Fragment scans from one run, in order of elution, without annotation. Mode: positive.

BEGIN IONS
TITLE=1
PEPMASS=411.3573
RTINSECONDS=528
107.0505 21
167.0700 21
177.1403 24
199.0961 15
199.1405 10
222.8914 19
252.1959 11
262.9948 11
310.2594 14
314.1554 14
409.3510 11
411.3582 100
END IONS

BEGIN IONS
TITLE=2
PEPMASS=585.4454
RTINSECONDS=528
177.1153 3
183.1783 4
227.2367 3
397.3452 17
398.3451 5
411.3633 100
412.3639 44
413.3711 6
524.3972 3
583.4107 4
END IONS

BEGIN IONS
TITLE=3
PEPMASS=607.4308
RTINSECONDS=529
107.0475 12
117.0880 17
135.1185 14
169.0371 16
253.0967 10
257.2438 24
263.2075 9
275.2075 8
303.1648 13
313.2751 20
321.1768 9
363.0637 7
395.3654 17
408.9948 7
467.1442 11
481.3853 9
487.4513 8
505.3568 9
515.3138 6
549.4378 9
557.3489 11
559.4888 6
561.2897 8
603.4090 8
604.4204 10
605.0436 7
605.4257 25
607.4315 100
END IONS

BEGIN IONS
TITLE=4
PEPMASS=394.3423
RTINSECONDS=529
117.0646 20
119.0839 23
135.1149 10
159.1151 9
169.0327 13
186.1367 10
222.0889 13
323.2645 13
340.3326 14
355.1787 10
375.0071 6
392.2178 6
394.3453 100
END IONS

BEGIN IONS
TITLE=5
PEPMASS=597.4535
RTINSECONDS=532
101.0580 8
115.0682 9
123.0442 7
127.0740 5
151.1093 10
167.1060 10
183.1022 16
221.2249 5
233.1748 8
269.2454 7
281.2485 5
296.1852 7
321.3153 5
342.3045 6
405.3368 5
405.3620 5
411.2945 5
411.3613 100
412.3684 40
413.3574 6
443.2577 5
542.4864 7
594.3947 6
594.4305 5
595.3537 5
595.4472 7
595.4840 5
597.4481 8
END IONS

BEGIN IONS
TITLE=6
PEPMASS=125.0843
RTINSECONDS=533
83.0610 7
84.0480 5
109.0265 4
125.0853 100
END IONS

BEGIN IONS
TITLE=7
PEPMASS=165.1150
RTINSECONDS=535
120.0795 20
124.0837 100
125.0712 25
148.0888 61
END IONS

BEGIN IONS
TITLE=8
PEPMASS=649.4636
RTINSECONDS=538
103.0692 16
126.0907 15
128.0814 21
161.1374 16
167.0841 27
185.0860 21
189.1393 19
207.1042 12
209.0778 14
233.1756 12
234.1711 17
235.2012 18
291.1952 14
367.4462 11
387.1802 13
394.2201 19
429.2890 13
451.3007 14
462.3671 14
482.9899 14
531.4182 11
564.3694 12
579.3538 14
646.4631 12
646.5643 12
647.4211 22
647.4936 24
649.4647 100
END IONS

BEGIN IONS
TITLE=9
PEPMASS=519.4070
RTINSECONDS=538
99.0423 41
169.0773 19
179.1755 19
183.9940 12
192.0665 27
238.2472 19
251.1239 15
263.1621 50
264.1667 25
290.8368 17
311.2953 19
313.1539 17
436.9803 11
517.4705 16
519.4113 100
END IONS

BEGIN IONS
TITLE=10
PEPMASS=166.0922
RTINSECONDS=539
124.0867 100
125.0749 24
150.0680 48
END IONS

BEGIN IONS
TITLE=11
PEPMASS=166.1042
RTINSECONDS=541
124.0855 100
125.0672 10
125.0907 16
148.0859 24
END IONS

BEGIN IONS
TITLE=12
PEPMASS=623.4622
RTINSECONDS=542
117.0898 13
125.0787 13
169.0377 15
170.9683 14
208.9662 16
211.0934 74
228.9085 17
245.9387 25
267.9403 13
270.9266 15
287.9411 19
288.9302 13
290.9260 20
291.9464 14
331.9503 31
351.9676 17
393.9720 17
411.3599 18
413.9749 19
429.2653 14
455.9878 19
476.0233 13
477.9966 35
494.0057 15
540.0043 55
558.0186 19
621.4570 24
623.4614 100
END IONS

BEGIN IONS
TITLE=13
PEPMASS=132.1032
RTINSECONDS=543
86.0977 20
132.1006 100
END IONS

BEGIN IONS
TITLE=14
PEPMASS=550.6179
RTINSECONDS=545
165.0480 46
199.1663 47
233.0943 73
258.8943 28
269.0781 61
298.3537 100
343.3238 53
503.3396 40
548.4306 29
548.7471 25
END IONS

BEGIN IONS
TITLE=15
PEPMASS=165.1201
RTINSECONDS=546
124.0860 43
147.0927 13
165.1163 100
END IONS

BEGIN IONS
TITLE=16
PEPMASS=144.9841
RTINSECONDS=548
103.0506 5
103.9552 12
104.0456 18
121.9654 87
131.9705 3
144.9806 100
END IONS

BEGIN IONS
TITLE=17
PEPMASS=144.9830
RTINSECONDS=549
86.0423 7
103.0453 4
104.0392 5
121.9655 80
122.9688 5
131.9589 4
144.9802 100
END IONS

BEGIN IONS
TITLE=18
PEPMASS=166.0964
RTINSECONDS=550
80.9468 6
85.0382 8
98.0943 7
124.0855 21
125.0875 5
138.1038 6
142.1367 2
166.0979 100
END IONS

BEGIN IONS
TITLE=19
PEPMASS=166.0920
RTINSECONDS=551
120.9680 11
124.0875 100
125.0729 38
125.0883 27
END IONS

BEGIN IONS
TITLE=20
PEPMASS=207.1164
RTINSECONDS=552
124.0846 14
148.0866 17
162.1060 12
165.1120 100
166.1013 17
END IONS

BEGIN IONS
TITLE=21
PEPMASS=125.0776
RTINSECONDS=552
124.0882 100
125.0442 1
125.0753 7
125.0888 11
END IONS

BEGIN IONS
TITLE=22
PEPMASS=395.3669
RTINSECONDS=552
107.0819 12
125.1350 14
143.0872 11
151.1409 10
153.0570 16
159.1124 10
161.1283 17
173.1252 6
203.1657 12
213.1667 11
226.9762 10
229.1992 7
283.2448 11
284.2523 9
297.2606 7
337.1783 4
379.3193 7
395.3728 100
END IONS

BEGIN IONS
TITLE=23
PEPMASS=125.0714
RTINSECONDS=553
85.0390 100
END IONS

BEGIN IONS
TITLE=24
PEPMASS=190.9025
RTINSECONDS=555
85.0386 71
105.0046 100
112.0986 58
125.0667 71
146.9057 35
150.1048 97
173.0282 96
189.1104 84
END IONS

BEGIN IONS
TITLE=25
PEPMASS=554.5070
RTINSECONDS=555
217.1609 13
236.2400 14
254.2476 8
264.2690 84
265.2720 20
266.2740 13
280.2701 8
282.2711 11
294.2700 9
297.1233 16
298.3449 26
298.8177 11
317.0045 4
318.2946 12
372.1045 11
413.3665 6
414.3665 14
503.5291 12
518.5031 4
519.4847 8
536.5045 100
537.5054 76
551.3999 3
551.6376 91
552.6411 37
END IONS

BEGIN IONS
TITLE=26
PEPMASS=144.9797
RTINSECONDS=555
102.0700 13
103.0547 8
104.0474 15
116.9771 6
121.9666 75
129.0269 3
131.9685 2
144.9823 100
END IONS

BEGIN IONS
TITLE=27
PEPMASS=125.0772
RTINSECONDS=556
102.9554 8
125.0796 100
END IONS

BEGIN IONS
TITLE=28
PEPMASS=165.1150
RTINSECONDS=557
120.0752 6
124.0880 32
165.1143 100
END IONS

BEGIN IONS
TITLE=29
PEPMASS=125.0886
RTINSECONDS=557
83.0484 8
98.0729 4
125.0862 100
END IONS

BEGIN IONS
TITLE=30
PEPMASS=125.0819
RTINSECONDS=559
107.0586 7
125.0854 100
END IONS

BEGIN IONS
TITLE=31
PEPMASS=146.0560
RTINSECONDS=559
103.9549 9
104.0461 63
104.1146 5
104.9489 8
105.9493 4
121.9672 100
122.9684 9
123.9629 27
128.0753 4
131.9599 8
146.0521 9
END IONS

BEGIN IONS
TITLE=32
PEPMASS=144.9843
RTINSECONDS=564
102.0718 13
103.9512 7
104.0481 11
121.9640 44
123.9626 7
131.9624 17
144.9814 100
END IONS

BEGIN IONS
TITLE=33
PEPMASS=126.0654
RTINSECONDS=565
124.0806 6
126.0674 100
END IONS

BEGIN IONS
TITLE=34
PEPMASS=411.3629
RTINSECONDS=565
122.9339 11
149.0948 12
157.1071 13
193.1934 21
208.9142 10
272.9702 12
275.2707 8
299.2283 8
349.1453 11
353.3332 12
366.1951 10
406.3401 3
409.2040 10
411.3682 100
END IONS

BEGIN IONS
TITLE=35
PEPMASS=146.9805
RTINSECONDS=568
104.0034 25
104.0436 27
105.0517 13
123.9647 61
130.0238 50
146.9798 100
END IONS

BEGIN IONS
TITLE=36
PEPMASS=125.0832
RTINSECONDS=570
83.0598 16
125.0872 100
END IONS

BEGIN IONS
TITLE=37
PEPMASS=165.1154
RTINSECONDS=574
83.0636 19
124.0870 92
125.0727 28
148.0812 12
165.1121 100
END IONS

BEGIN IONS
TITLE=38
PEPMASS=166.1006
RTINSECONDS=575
124.0879 19
125.0814 5
125.0943 5
166.0978 100
END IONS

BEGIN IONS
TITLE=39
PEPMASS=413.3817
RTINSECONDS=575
97.0640 13
109.0631 4
231.1757 6
256.2062 8
413.3827 100
END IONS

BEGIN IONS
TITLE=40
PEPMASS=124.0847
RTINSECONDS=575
123.0728 1
123.0938 8
123.9635 1
124.0380 2
124.0871 100
END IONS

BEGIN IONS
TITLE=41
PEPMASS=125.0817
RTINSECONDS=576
123.9591 3
124.0872 100
125.0727 6
125.0908 20
END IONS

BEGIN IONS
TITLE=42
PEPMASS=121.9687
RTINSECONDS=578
121.9642 100
122.0980 58
END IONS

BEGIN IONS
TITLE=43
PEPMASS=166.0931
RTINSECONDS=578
124.0872 100
125.0643 12
151.0041 14
END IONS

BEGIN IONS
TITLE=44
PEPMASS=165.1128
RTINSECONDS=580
121.0834 13
124.0879 67
148.0894 40
165.1113 100
END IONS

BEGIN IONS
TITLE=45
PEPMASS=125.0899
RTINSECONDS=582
124.0868 100
125.0869 15
125.1126 6
END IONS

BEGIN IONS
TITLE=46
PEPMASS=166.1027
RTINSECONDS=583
83.0613 10
124.0868 100
125.0735 23
END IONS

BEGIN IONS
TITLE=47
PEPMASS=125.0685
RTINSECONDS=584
123.9663 2
124.0370 2
124.0870 100
125.0877 22
END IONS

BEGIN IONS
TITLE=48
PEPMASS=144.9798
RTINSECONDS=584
103.0496 5
103.9523 10
121.9653 77
132.0668 4
144.9811 100
END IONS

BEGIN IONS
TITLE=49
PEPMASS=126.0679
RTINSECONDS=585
116.9722 31
126.0657 100
END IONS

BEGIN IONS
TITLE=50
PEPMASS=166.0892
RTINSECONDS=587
107.9650 49
124.0859 100
125.0767 34
148.0858 52
END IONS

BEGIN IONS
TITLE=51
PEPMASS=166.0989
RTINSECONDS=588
124.0836 19
125.0803 8
126.0735 4
148.0892 7
151.0114 6
166.0968 100
END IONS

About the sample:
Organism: Homo sapiens
Acquired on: maXis
Preparation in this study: Skin swabs extracted and analysed by untargeted LC-MS/MS on a maXis QTOF instrument.
Run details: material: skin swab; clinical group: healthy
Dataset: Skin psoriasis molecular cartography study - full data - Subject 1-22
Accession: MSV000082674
